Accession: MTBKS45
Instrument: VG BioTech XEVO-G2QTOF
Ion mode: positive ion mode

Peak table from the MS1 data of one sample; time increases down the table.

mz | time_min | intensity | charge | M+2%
182.188 | 11.03 | 4.3e2 | - | -
443.330 | 11.03 | 3.2e2 | - | -
639.278 | 11.03 | 3.1e2 | 1 | -
175.133 | 11.03 | 3.0e2 | - | -
249.206 | 11.04 | 5.4e2 | - | -
355.283 | 11.04 | 5.2e2 | - | -
142.097 | 11.04 | 3.8e2 | - | -
546.400 | 11.04 | 3.8e2 | - | -
195.125 | 11.04 | 3.5e2 | - | -
723.461 | 11.04 | 3.6e2 | - | -
660.513 | 11.04 | 2.7e2 | - | -
251.187 | 11.04 | 4.3e2 | - | -
103.955 | 11.04 | 4.3e2 | - | -
747.574 | 11.04 | 4.3e2 | - | -
381.242 | 11.05 | 4.4e2 | - | -
236.169 | 11.05 | 2.7e2 | - | -
435.288 | 11.05 | 3.1e2 | - | -
662.416 | 11.05 | 2.8e2 | - | -
452.385 | 11.05 | 5.3e2 | 1 | -
635.410 | 11.05 | 3.8e2 | - | -
575.411 | 11.05 | 2.9e2 | - | -
591.387 | 11.05 | 4.3e2 | 1 | -
531.383 | 11.06 | 4.0e2 | - | -
655.262 | 11.06 | 4.2e2 | - | -
487.368 | 11.06 | 2.9e2 | - | -
394.352 | 11.06 | 6.5e2 | - | -
619.434 | 11.06 | 3.7e2 | - | -
363.311 | 11.06 | 2.7e2 | - | -
378.333 | 11.06 | 4.0e2 | - | -
422.350 | 11.06 | 3.2e2 | - | -
465.379 | 11.06 | 6.6e2 | - | -
639.280 | 11.06 | 4.0e2 | - | -
422.360 | 11.07 | 4.1e2 | - | -
424.358 | 11.07 | 2.8e2 | - | -
182.190 | 11.07 | 6.6e2 | - | -
572.463 | 11.07 | 2.7e2 | - | -
207.163 | 11.07 | 3.9e2 | - | -
352.319 | 11.07 | 5.3e2 | - | -
509.404 | 11.07 | 3.8e2 | - | -
459.309 | 11.07 | 3.6e2 | - | -
790.576 | 11.07 | 3.6e2 | - | -
653.258 | 11.07 | 4.7e2 | - | -
790.590 | 11.07 | 3.5e2 | 1 | -
444.335 | 11.07 | 3.0e2 | - | -
102.126 | 11.07 | 2.8e2 | - | -
399.312 | 11.08 | 4.8e2 | - | -
547.365 | 11.08 | 4.5e2 | 1 | -
575.417 | 11.08 | 3.9e2 | - | -
378.327 | 11.08 | 4.4e2 | - | -
249.209 | 11.08 | 4.4e2 | - | -
655.278 | 11.08 | 6.2e2 | 1 | 23
112.086 | 11.08 | 3.2e2 | - | -
130.158 | 11.08 | 3.0e2 | - | -
723.460 | 11.08 | 2.8e2 | - | -
487.360 | 11.08 | 5.9e2 | - | -
187.125 | 11.08 | 5.0e2 | - | -
102.090 | 11.08 | 3.6e2 | - | -
422.385 | 11.08 | 3.3e2 | - | -
590.426 | 11.08 | 2.7e2 | - | -
422.359 | 11.08 | 5.8e2 | - | -
395.358 | 11.08 | 2.9e2 | - | -
795.234 | 11.09 | 6.4e2 | - | -
174.126 | 11.09 | 5.7e2 | - | -
547.357 | 11.09 | 5.1e2 | 1 | -
710.225 | 11.09 | 2.9e2 | - | -
711.217 | 11.09 | 2.7e2 | - | -
195.121 | 11.09 | 3.3e2 | - | -
703.545 | 11.09 | 6.6e2 | - | -
170.100 | 11.09 | 5.8e2 | - | -
780.248 | 11.09 | 2.7e2 | - | -
710.206 | 11.10 | 6.6e2 | 1 | -
693.176 | 11.10 | 6.4e2 | - | -
338.338 | 11.10 | 3.7e2 | - | -
251.188 | 11.10 | 3.1e2 | - | -
334.303 | 11.10 | 2.9e2 | - | -
592.386 | 11.10 | 2.7e2 | - | -
133.081 | 11.10 | 2.7e2 | - | -
361.240 | 11.10 | 4.9e2 | - | -
487.363 | 11.10 | 5.0e2 | - | -
170.092 | 11.10 | 3.1e2 | - | -
619.444 | 11.10 | 3.0e2 | - | -
575.421 | 11.10 | 2.8e2 | - | -
487.354 | 11.10 | 5.7e2 | - | -
151.096 | 11.10 | 3.5e2 | - | -
273.165 | 11.10 | 3.0e2 | - | -
355.280 | 11.11 | 3.7e2 | - | -
723.468 | 11.11 | 2.8e2 | - | -
466.400 | 11.11 | 2.8e2 | - | -
249.204 | 11.11 | 4.1e2 | - | -
635.409 | 11.11 | 4.1e2 | 1 | -
663.461 | 11.11 | 3.8e2 | - | -
271.189 | 11.11 | 3.2e2 | - | -
391.275 | 11.11 | 3.8e2 | - | -
415.284 | 11.11 | 3.0e2 | - | -
679.435 | 11.12 | 4.8e2 | - | -
102.127 | 11.12 | 2.9e2 | - | -
795.246 | 11.12 | 5.3e2 | - | -
575.410 | 11.12 | 4.1e2 | 1 | -
207.156 | 11.12 | 3.1e2 | - | -
195.122 | 11.12 | 3.0e2 | - | -
531.385 | 11.12 | 5.3e2 | - | -
488.361 | 11.12 | 3.2e2 | - | -
271.185 | 11.12 | 3.3e2 | - | -
615.482 | 11.12 | 5.8e2 | - | -
723.461 | 11.13 | 4.1e2 | - | -
635.398 | 11.13 | 2.8e2 | - | -
262.179 | 11.13 | 2.7e2 | - | -
352.321 | 11.13 | 4.4e2 | - | -
439.381 | 11.13 | 5.7e2 | 1 | -
394.351 | 11.14 | 5.8e2 | - | -
103.955 | 11.14 | 3.8e2 | - | -
621.269 | 11.14 | 3.1e2 | - | -
488.370 | 11.14 | 2.7e2 | - | -
142.098 | 11.14 | 4.0e2 | - | -
350.323 | 11.14 | 3.2e2 | - | -
229.138 | 11.14 | 3.1e2 | - | -
328.264 | 11.14 | 2.9e2 | - | -
571.456 | 11.14 | 6.3e2 | - | -
391.283 | 11.14 | 4.2e2 | - | -
591.394 | 11.14 | 3.4e2 | - | -
444.344 | 11.15 | 3.6e2 | - | -
422.389 | 11.15 | 3.0e2 | - | -
229.142 | 11.15 | 2.8e2 | - | -
459.308 | 11.15 | 5.6e2 | - | -
355.288 | 11.15 | 4.5e2 | - | -
219.175 | 11.15 | 2.7e2 | - | -
502.374 | 11.15 | 2.8e2 | - | -
355.282 | 11.15 | 5.4e2 | - | -
415.280 | 11.15 | 5.1e2 | - | -
112.087 | 11.15 | 3.2e2 | - | -
391.279 | 11.16 | 2.9e2 | - | -
207.159 | 11.16 | 2.9e2 | - | -
422.382 | 11.16 | 4.5e2 | - | -
271.187 | 11.16 | 4.4e2 | - | -
439.388 | 11.16 | 3.0e2 | - | -
443.342 | 11.16 | 6.0e2 | - | -
315.252 | 11.16 | 3.2e2 | 1 | -
703.542 | 11.16 | 3.0e2 | - | -
659.515 | 11.16 | 3.7e2 | - | -
102.127 | 11.16 | 3.5e2 | - | -
391.286 | 11.17 | 4.4e2 | - | -
249.202 | 11.17 | 3.8e2 | - | -
229.139 | 11.17 | 3.4e2 | - | -
615.491 | 11.17 | 3.6e2 | - | -
251.185 | 11.17 | 3.0e2 | - | -
571.466 | 11.17 | 5.2e2 | 1 | -
635.421 | 11.17 | 4.8e2 | - | -
354.285 | 11.17 | 4.4e2 | - | -
723.470 | 11.17 | 4.0e2 | - | -
249.206 | 11.17 | 4.0e2 | - | -
658.519 | 11.17 | 3.9e2 | 1 | -
130.157 | 11.17 | 3.0e2 | - | -
355.280 | 11.17 | 4.9e2 | - | -
271.190 | 11.17 | 3.8e2 | - | -
171.154 | 11.17 | 3.3e2 | - | -
112.088 | 11.17 | 3.1e2 | - | -
702.537 | 11.18 | 5.2e2 | 1 | -
575.406 | 11.18 | 3.3e2 | - | -
287.161 | 11.18 | 2.7e2 | - | -
215.126 | 11.18 | 3.0e2 | - | -
174.129 | 11.18 | 5.1e2 | - | -
643.264 | 11.18 | 2.8e2 | - | -
1279.504 | 11.19 | 3.1e2 | 1 | 49
487.349 | 11.19 | 2.9e2 | - | -
669.256 | 11.19 | 4.7e2 | 1 | -
637.264 | 11.19 | 4.4e2 | 1 | -
1240.533 | 11.19 | 6.0e2 | - | -
653.255 | 11.19 | 4.9e2 | 1 | -
665.254 | 11.19 | 3.9e2 | - | -
669.266 | 11.19 | 3.0e2 | - | -
182.190 | 11.19 | 4.6e2 | - | -
635.409 | 11.19 | 4.4e2 | - | -
654.268 | 11.19 | 2.7e2 | - | -
487.373 | 11.19 | 5.4e2 | - | -
527.435 | 11.19 | 4.6e2 | - | -
624.275 | 11.19 | 4.3e2 | - | -
217.102 | 11.19 | 3.3e2 | - | -
1240.511 | 11.19 | 3.2e2 | - | -
236.170 | 11.20 | 3.2e2 | - | -
702.527 | 11.20 | 3.9e2 | - | -
660.227 | 11.20 | 4.2e2 | 1 | -
643.253 | 11.20 | 4.1e2 | - | -
794.246 | 11.20 | 3.0e2 | - | -
531.390 | 11.20 | 2.8e2 | 1 | -
415.283 | 11.20 | 4.4e2 | - | -
653.261 | 11.20 | 4.1e2 | - | -
661.214 | 11.20 | 3.1e2 | - | -
571.452 | 11.20 | 2.9e2 | - | -
171.150 | 11.20 | 5.1e2 | - | -
421.341 | 11.20 | 3.4e2 | - | -
232.015 | 11.20 | 2.7e2 | - | -
375.213 | 11.21 | 4.4e2 | - | -
130.159 | 11.21 | 4.8e2 | - | -
174.129 | 11.21 | 3.8e2 | - | -
669.292 | 11.21 | 3.5e2 | - | -
422.379 | 11.21 | 3.5e2 | - | -
658.511 | 11.21 | 6.3e2 | - | -
115.087 | 11.21 | 3.7e2 | - | -
174.125 | 11.21 | 3.4e2 | - | -
182.187 | 11.21 | 3.1e2 | - | -
354.282 | 11.21 | 3.0e2 | - | -
575.408 | 11.21 | 2.8e2 | - | -
679.437 | 11.22 | 5.0e2 | - | -
249.209 | 11.22 | 3.4e2 | - | -
444.335 | 11.22 | 3.3e2 | - | -
487.362 | 11.22 | 4.7e2 | - | -
723.463 | 11.22 | 3.5e2 | - | -
459.308 | 11.22 | 6.5e2 | - | -
333.301 | 11.22 | 3.4e2 | - | -
635.428 | 11.22 | 3.1e2 | - | -
659.239 | 11.22 | 3.1e2 | - | -
659.511 | 11.22 | 3.0e2 | - | -
375.212 | 11.23 | 4.6e2 | - | -
391.283 | 11.23 | 3.4e2 | - | -
338.338 | 11.23 | 2.7e2 | - | -
483.403 | 11.23 | 2.7e2 | - | -
702.538 | 11.25 | 3.9e2 | - | -
245.116 | 11.25 | 4.4e2 | - | -
229.140 | 11.25 | 4.2e2 | - | -
421.355 | 11.25 | 2.8e2 | - | -
174.129 | 11.25 | 4.6e2 | - | -
623.290 | 11.25 | 2.9e2 | - | -
443.343 | 11.25 | 2.9e2 | - | -
182.187 | 11.26 | 3.8e2 | - | -
599.411 | 11.26 | 3.0e2 | 1 | -
215.127 | 11.26 | 4.4e2 | - | -
217.106 | 11.26 | 4.3e2 | - | -
558.101 | 11.26 | 3.9e2 | - | -
287.161 | 11.26 | 5.1e2 | - | -
355.286 | 11.27 | 3.1e2 | - | -
635.404 | 11.27 | 4.6e2 | - | -
174.126 | 11.27 | 3.7e2 | - | -
371.258 | 11.27 | 3.2e2 | - | -
637.272 | 11.27 | 2.8e2 | - | -
354.287 | 11.28 | 4.2e2 | - | -
229.142 | 11.28 | 4.4e2 | - | -
559.096 | 11.28 | 6.3e2 | 1 | -
354.291 | 11.28 | 3.7e2 | - | -
537.182 | 11.28 | 2.8e2 | - | -
283.283 | 11.28 | 4.0e2 | - | -
482.395 | 11.28 | 3.7e2 | - | -
538.168 | 11.28 | 3.5e2 | - | -
217.107 | 11.28 | 3.9e2 | - | -
658.518 | 11.29 | 3.2e2 | - | -
391.285 | 11.29 | 2.8e2 | - | -
548.364 | 11.29 | 2.7e2 | - | -
537.165 | 11.29 | 6.4e2 | - | -
547.354 | 11.29 | 5.8e2 | - | -
621.263 | 11.29 | 5.0e2 | - | -
233.079 | 11.29 | 2.7e2 | - | -
103.956 | 11.29 | 3.6e2 | - | -
620.274 | 11.29 | 3.5e2 | - | -
538.159 | 11.29 | 3.0e2 | - | -
375.212 | 11.29 | 4.9e2 | - | -
482.401 | 11.29 | 4.4e2 | - | -
289.143 | 11.29 | 4.3e2 | - | -
679.441 | 11.30 | 5.3e2 | - | -
174.123 | 11.30 | 3.0e2 | - | -
635.412 | 11.30 | 5.4e2 | - | -
723.464 | 11.30 | 5.8e2 | - | -
359.241 | 11.30 | 2.7e2 | - | -
182.191 | 11.31 | 5.4e2 | - | -
174.129 | 11.31 | 4.6e2 | - | -
171.147 | 11.31 | 4.2e2 | - | -
443.335 | 11.31 | 5.8e2 | - | -
526.436 | 11.31 | 4.2e2 | - | -
723.451 | 11.31 | 2.9e2 | - | -
375.219 | 11.31 | 5.5e2 | - | -
249.208 | 11.31 | 3.1e2 | - | -
289.141 | 11.31 | 2.9e2 | - | -
217.104 | 11.32 | 3.6e2 | - | -
438.382 | 11.32 | 3.5e2 | - | -
482.408 | 11.32 | 3.8e2 | - | -
271.278 | 11.32 | 3.5e2 | - | -
355.282 | 11.32 | 3.4e2 | - | -
273.166 | 11.32 | 6.3e2 | - | -
443.340 | 11.32 | 5.6e2 | - | -
174.127 | 11.32 | 4.5e2 | - | -
287.166 | 11.32 | 5.7e2 | - | -
459.306 | 11.32 | 5.3e2 | - | -
443.347 | 11.32 | 3.2e2 | - | -
557.092 | 11.33 | 5.5e2 | - | -
399.307 | 11.33 | 5.1e2 | - | -
459.322 | 11.33 | 2.8e2 | - | -
635.428 | 11.33 | 2.8e2 | - | -
359.237 | 11.33 | 2.7e2 | - | -
245.117 | 11.33 | 6.2e2 | - | -
231.098 | 11.33 | 2.7e2 | - | -
443.326 | 11.34 | 3.0e2 | - | -
217.103 | 11.34 | 3.8e2 | - | -
429.239 | 11.34 | 3.5e2 | - | -
233.079 | 11.34 | 3.0e2 | - | -
415.282 | 11.34 | 6.5e2 | 1 | 19
547.368 | 11.34 | 4.6e2 | - | -
315.181 | 11.34 | 3.1e2 | - | -
723.463 | 11.35 | 3.1e2 | - | -
599.408 | 11.35 | 4.5e2 | 1 | -
262.180 | 11.35 | 3.0e2 | - | -
479.283 | 11.35 | 4.4e2 | - | -
459.305 | 11.35 | 5.7e2 | - | -
570.454 | 11.35 | 4.0e2 | - | -
600.421 | 11.35 | 2.9e2 | - | -
171.149 | 11.35 | 5.0e2 | - | -
187.128 | 11.36 | 3.8e2 | - | -
547.362 | 11.36 | 6.6e2 | 1 | -
429.251 | 11.36 | 2.9e2 | - | -
661.423 | 11.36 | 2.7e2 | - | -
245.118 | 11.36 | 6.1e2 | - | -
289.140 | 11.36 | 4.4e2 | - | -
438.377 | 11.36 | 3.3e2 | - | -
182.190 | 11.36 | 5.4e2 | - | -
526.432 | 11.36 | 3.9e2 | - | -
443.333 | 11.36 | 3.6e2 | - | -
130.160 | 11.36 | 3.0e2 | - | -
207.160 | 11.36 | 2.7e2 | - | -
503.327 | 11.37 | 4.0e2 | - | -
614.488 | 11.37 | 2.8e2 | - | -
279.088 | 11.37 | 4.9e2 | - | -
482.403 | 11.37 | 3.9e2 | - | -
102.091 | 11.37 | 2.8e2 | - | -
339.347 | 11.37 | 5.9e2 | - | -
484.410 | 11.37 | 3.6e2 | - | -
526.423 | 11.37 | 3.1e2 | - | -
249.208 | 11.38 | 2.8e2 | - | -
174.129 | 11.38 | 5.3e2 | - | -
371.256 | 11.38 | 5.0e2 | - | -
245.115 | 11.38 | 5.3e2 | 1 | -
459.298 | 11.38 | 4.2e2 | - | -
273.160 | 11.38 | 2.7e2 | - | -
355.287 | 11.38 | 3.5e2 | - | -
233.080 | 11.38 | 3.3e2 | - | -
415.293 | 11.38 | 2.8e2 | - | -
217.105 | 11.39 | 5.2e2 | - | -
182.191 | 11.39 | 4.4e2 | - | -
399.309 | 11.39 | 4.6e2 | - | -
207.160 | 11.39 | 2.8e2 | - | -
174.127 | 11.39 | 4.8e2 | - | -
635.418 | 11.39 | 4.6e2 | - | -
112.087 | 11.39 | 4.5e2 | - | -
359.239 | 11.39 | 2.8e2 | - | -
170.093 | 11.39 | 2.9e2 | - | -
591.380 | 11.39 | 4.5e2 | - | -
289.141 | 11.40 | 4.0e2 | - | -
459.301 | 11.40 | 3.4e2 | - | -
182.188 | 11.40 | 3.5e2 | - | -
102.127 | 11.40 | 3.3e2 | - | -
355.282 | 11.40 | 3.0e2 | - | -
526.430 | 11.40 | 3.9e2 | - | -
385.351 | 11.40 | 2.8e2 | - | -
424.303 | 11.41 | 6.2e2 | - | -
158.094 | 11.41 | 3.0e2 | - | -
385.271 | 11.41 | 3.7e2 | - | -
503.333 | 11.41 | 5.5e2 | 1 | -
429.239 | 11.41 | 3.7e2 | - | -
371.259 | 11.41 | 4.3e2 | - | -
115.086 | 11.41 | 2.9e2 | - | -
407.334 | 11.42 | 2.9e2 | - | -
443.326 | 11.42 | 3.1e2 | 1 | -
679.437 | 11.42 | 2.9e2 | 1 | -
270.279 | 11.42 | 3.5e2 | - | -
231.101 | 11.43 | 3.8e2 | - | -
104.109 | 11.43 | 3.5e2 | - | -
139.915 | 11.43 | 3.2e2 | - | -
424.303 | 11.43 | 3.9e2 | - | -
217.107 | 11.43 | 3.4e2 | - | -
429.234 | 11.43 | 3.5e2 | - | -
102.127 | 11.43 | 3.6e2 | - | -
287.168 | 11.44 | 5.3e2 | - | -
371.257 | 11.44 | 3.1e2 | - | -
635.416 | 11.44 | 3.1e2 | - | -
104.107 | 11.44 | 3.1e2 | - | -
217.103 | 11.44 | 4.4e2 | - | -
599.409 | 11.45 | 5.1e2 | - | -
217.106 | 11.45 | 4.4e2 | - | -
371.250 | 11.45 | 3.6e2 | - | -
103.957 | 11.45 | 2.8e2 | - | -
229.136 | 11.45 | 4.1e2 | - | -
289.141 | 11.45 | 4.7e2 | - | -
112.087 | 11.45 | 4.5e2 | - | -
187.126 | 11.45 | 3.1e2 | - | -
171.148 | 11.45 | 5.5e2 | - | -
479.272 | 11.45 | 3.4e2 | 1 | -
229.141 | 11.46 | 6.3e2 | - | -
215.126 | 11.46 | 5.9e2 | - | -
503.328 | 11.46 | 3.4e2 | - | -
249.207 | 11.46 | 2.8e2 | - | -
415.282 | 11.46 | 3.4e2 | - | -
234.014 | 11.46 | 2.8e2 | - | -
649.122 | 11.46 | 4.1e2 | - | -
158.097 | 11.47 | 3.3e2 | - | -
503.343 | 11.47 | 3.1e2 | - | -
182.188 | 11.47 | 3.2e2 | - | -
391.285 | 11.47 | 3.1e2 | - | -
217.106 | 11.47 | 5.3e2 | - | -
547.370 | 11.47 | 3.0e2 | - | -
170.097 | 11.48 | 4.4e2 | - | -
122.924 | 11.48 | 2.9e2 | - | -
231.100 | 11.48 | 3.7e2 | - | -
249.211 | 11.48 | 3.1e2 | - | -
547.356 | 11.49 | 3.1e2 | - | -
